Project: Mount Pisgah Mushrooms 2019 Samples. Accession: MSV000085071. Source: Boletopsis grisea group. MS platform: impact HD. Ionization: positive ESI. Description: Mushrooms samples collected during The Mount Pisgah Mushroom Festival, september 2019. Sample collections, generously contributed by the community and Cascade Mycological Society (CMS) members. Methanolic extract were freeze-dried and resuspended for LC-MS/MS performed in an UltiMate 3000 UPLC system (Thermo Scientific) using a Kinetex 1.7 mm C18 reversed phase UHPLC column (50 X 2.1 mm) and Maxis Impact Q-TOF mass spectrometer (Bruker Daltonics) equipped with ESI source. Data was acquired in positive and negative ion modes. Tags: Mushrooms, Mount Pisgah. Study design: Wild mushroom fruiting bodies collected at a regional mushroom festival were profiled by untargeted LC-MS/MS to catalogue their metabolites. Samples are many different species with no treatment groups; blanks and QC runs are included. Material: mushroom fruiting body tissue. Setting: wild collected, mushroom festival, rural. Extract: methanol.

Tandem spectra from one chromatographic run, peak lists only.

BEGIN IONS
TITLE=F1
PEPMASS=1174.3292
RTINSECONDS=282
351.078 12
393.091 100
394.094 27
395.096 5
435.102 9
453.114 7
477.115 5
495.126 73
496.129 19
513.137 19
514.140 5
537.138 10
555.148 10
596.177 96
597.179 40
598.182 8
601.132 21
602.136 4
END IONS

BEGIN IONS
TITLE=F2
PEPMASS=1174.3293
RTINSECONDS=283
351.078 11
393.091 100
394.094 24
395.096 4
435.103 8
453.114 6
477.114 4
495.126 55
496.129 15
513.136 18
514.141 5
537.138 7
555.149 8
596.176 85
597.179 29
598.182 6
601.133 17
602.136 3
END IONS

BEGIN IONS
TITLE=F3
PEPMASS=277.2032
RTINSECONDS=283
91.025 3
93.041 4
105.043 6
107.060 3
119.060 2
128.037 5
129.045 2
130.053 4
133.077 3
143.063 9
145.078 9
147.058 4
161.038 4
161.075 4
171.060 18
179.050 4
189.072 100
190.076 12
END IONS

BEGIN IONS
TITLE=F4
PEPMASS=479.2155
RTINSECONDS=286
95.057 4
109.075 3
123.091 2
229.106 7
230.110 10
231.112 6
251.090 100
252.093 16
269.101 2
305.034 3
306.268 4
323.045 12
337.264 53
338.267 12
458.155 2
END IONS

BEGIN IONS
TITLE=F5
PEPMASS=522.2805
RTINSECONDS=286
124.975 3
184.054 100
185.058 7
189.072 2
215.089 2
229.107 9
247.118 3
305.033 5
323.045 49
324.048 5
337.264 11
338.267 3
365.057 25
366.061 3
END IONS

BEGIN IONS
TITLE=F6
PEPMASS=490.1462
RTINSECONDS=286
86.031 11
184.052 5
229.106 9
243.086 33
244.093 4
251.089 5
265.070 21
307.047 4
324.045 4
325.051 7
391.130 4
406.122 32
407.127 10
447.148 10
448.135 100
449.138 28
450.141 7
490.147 30
END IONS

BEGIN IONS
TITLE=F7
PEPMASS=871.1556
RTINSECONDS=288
184.054 40
235.008 14
305.034 15
321.030 24
322.035 17
337.025 41
347.047 18
381.054 22
520.338 15
643.087 17
685.102 21
727.110 28
728.115 16
785.117 69
787.132 23
827.128 100
828.134 18
829.146 17
END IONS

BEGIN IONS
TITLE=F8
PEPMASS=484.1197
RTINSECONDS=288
104.080 5
184.054 24
241.071 3
277.036 2
305.033 22
306.036 4
323.045 100
324.048 21
325.052 3
365.058 4
383.068 2
482.319 3
END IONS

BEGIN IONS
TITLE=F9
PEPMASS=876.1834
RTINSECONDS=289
235.009 5
337.264 5
478.292 4
496.133 5
559.121 12
683.086 4
741.128 8
757.124 5
783.136 10
784.139 5
785.119 20
786.124 8
799.136 13
800.136 8
827.129 100
828.133 51
829.135 14
830.139 4
END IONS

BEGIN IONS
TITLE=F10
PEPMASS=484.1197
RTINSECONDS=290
305.033 22
306.036 5
323.045 100
324.048 21
325.052 3
365.058 4
383.069 2
END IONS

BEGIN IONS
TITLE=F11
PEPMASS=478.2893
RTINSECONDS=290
81.040 4
95.057 6
98.956 4
107.059 3
109.075 5
121.077 3
123.092 3
133.077 3
154.988 4
173.000 3
216.047 2
263.224 6
306.268 21
307.274 4
308.284 9
337.264 100
338.267 26
339.271 3
END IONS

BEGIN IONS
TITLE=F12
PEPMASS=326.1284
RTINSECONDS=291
139.088 3
251.080 6
264.088 3
266.104 100
267.108 17
268.111 2
280.121 9
308.117 3
326.129 13
END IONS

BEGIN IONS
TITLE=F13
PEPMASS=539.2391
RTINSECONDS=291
86.031 13
86.067 3
104.080 33
120.941 6
146.959 18
184.054 4
206.001 5
259.119 4
281.102 33
282.106 7
291.053 9
309.066 6
337.264 63
338.268 12
473.193 5
483.244 100
484.249 18
502.331 3
END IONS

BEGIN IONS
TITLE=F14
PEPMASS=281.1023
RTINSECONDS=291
81.040 13
86.068 17
95.057 11
104.080 51
112.965 30
118.894 20
124.976 23
130.978 14
136.907 38
154.920 19
162.924 31
172.932 14
180.938 27
184.055 100
192.939 10
198.951 24
250.108 10
266.140 18
END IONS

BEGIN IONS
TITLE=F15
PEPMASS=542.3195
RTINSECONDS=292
86.067 7
104.080 36
105.083 3
146.959 22
184.053 3
337.264 14
338.269 4
439.217 2
473.193 3
483.244 100
484.248 29
485.250 5
502.326 3
542.320 14
END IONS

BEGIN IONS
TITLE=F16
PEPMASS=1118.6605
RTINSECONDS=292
104.080 11
184.054 19
339.280 5
502.327 5
520.337 100
521.340 29
522.342 5
END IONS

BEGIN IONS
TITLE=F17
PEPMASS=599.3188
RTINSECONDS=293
95.057 2
98.956 4
135.093 3
154.988 14
173.001 3
247.228 2
261.023 3
265.239 6
335.065 2
339.280 100
340.284 26
341.286 3
351.077 13
352.080 3
393.090 10
394.093 4
END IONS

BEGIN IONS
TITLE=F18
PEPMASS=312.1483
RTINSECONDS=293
187.092 6
196.069 3
211.094 3
237.099 4
252.124 100
253.127 18
266.140 9
294.137 22
295.140 4
312.148 8
END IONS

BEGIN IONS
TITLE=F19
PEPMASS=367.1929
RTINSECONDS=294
171.060 19
181.082 5
189.073 8
197.078 4
199.094 100
200.097 16
266.104 10
267.112 5
305.031 3
308.153 35
309.157 8
323.046 3
325.181 12
326.182 2
349.182 4
367.193 52
END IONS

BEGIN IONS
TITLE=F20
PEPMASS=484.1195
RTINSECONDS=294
127.087 3
183.098 3
241.071 5
269.176 4
277.037 3
295.194 3
305.033 22
306.037 5
323.045 100
323.226 2
324.048 19
325.052 4
335.228 10
336.230 3
365.057 4
403.293 5
421.304 13
422.306 4
END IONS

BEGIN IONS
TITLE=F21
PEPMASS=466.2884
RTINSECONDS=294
135.094 2
167.063 2
209.074 6
277.037 9
291.053 5
305.033 40
306.037 8
307.049 2
309.063 2
323.045 100
324.048 15
325.263 16
326.265 5
365.059 5
366.058 2
464.352 3
END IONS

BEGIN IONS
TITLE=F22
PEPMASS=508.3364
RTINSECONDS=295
86.067 5
104.080 22
124.975 6
184.054 100
185.057 7
258.096 3
323.045 10
325.264 4
365.055 2
490.325 5
508.336 14
END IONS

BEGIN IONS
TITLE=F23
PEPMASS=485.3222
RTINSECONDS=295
183.098 2
277.037 2
305.034 22
306.037 4
323.044 100
324.048 18
325.051 3
335.228 6
365.056 4
403.293 2
421.303 6
422.308 2
END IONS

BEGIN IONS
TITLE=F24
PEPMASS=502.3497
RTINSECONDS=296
86.031 16
109.074 16
119.061 11
127.087 26
165.107 12
183.098 14
269.177 22
295.193 33
323.227 19
335.227 56
336.232 14
339.040 19
403.293 37
404.298 14
421.304 100
422.307 34
437.334 13
439.317 22
END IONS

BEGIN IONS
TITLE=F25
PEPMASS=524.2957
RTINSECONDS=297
88.010 6
95.057 2
98.957 6
106.023 3
121.076 2
135.093 3
154.988 15
173.001 10
247.228 3
265.239 8
323.045 11
339.280 100
340.284 26
341.287 3
352.276 11
353.279 3
365.057 6
419.249 2
END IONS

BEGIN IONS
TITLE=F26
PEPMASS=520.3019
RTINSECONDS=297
86.031 6
88.010 6
95.058 2
98.956 6
104.080 3
106.023 3
121.076 2
135.093 3
149.110 2
154.988 14
173.001 9
184.054 12
247.227 3
265.239 8
339.280 100
340.283 11
352.276 12
419.250 2
END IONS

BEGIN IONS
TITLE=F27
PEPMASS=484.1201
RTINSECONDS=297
277.037 2
305.033 21
306.037 4
323.044 100
324.048 20
325.050 2
365.056 3
END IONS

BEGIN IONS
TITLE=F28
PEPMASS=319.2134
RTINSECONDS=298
95.056 18
109.075 37
133.077 19
135.093 17
145.077 18
149.074 34
161.113 21
163.089 33
189.109 16
197.115 31
215.125 31
253.180 30
271.191 33
277.036 24
290.118 24
305.033 41
317.200 24
319.214 100
END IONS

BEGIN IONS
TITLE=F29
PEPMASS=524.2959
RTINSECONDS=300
88.010 5
98.956 6
106.022 3
135.093 3
154.988 12
173.000 9
184.055 7
265.238 6
305.033 9
323.045 100
324.048 14
339.280 75
340.284 20
352.275 9
353.280 3
365.057 45
366.061 10
425.079 4
END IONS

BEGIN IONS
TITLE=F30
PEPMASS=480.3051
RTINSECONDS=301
81.040 2
83.056 4
95.057 5
97.073 4
107.059 2
109.075 4
121.076 6
135.093 6
149.110 3
247.228 3
265.239 4
305.034 5
308.284 6
323.045 21
324.048 2
339.280 100
340.283 23
341.286 3
END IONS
